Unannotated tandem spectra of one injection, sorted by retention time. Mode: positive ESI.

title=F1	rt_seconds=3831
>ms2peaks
453.5, 100

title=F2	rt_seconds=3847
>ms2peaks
649.9, 100

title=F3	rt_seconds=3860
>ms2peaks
408.0, 100

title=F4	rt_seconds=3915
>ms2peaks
781.1, 100

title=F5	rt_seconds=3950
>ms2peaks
812.8, 100

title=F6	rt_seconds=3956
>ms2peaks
438.5, 100

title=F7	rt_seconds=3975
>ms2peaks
788.3, 100
812.9, 100

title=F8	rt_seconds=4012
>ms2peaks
453.6, 100

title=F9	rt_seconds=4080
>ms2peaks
631.9, 100

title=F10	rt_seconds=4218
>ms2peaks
599.3, 100

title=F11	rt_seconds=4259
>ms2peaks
993.1, 100

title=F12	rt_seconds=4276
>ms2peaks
538.6, 100

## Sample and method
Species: Homo sapiens
Acquired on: ABI Sciex 4000 QTrap
Material: cultured human fibroblasts
Method: reversed phase, PE detection
Sample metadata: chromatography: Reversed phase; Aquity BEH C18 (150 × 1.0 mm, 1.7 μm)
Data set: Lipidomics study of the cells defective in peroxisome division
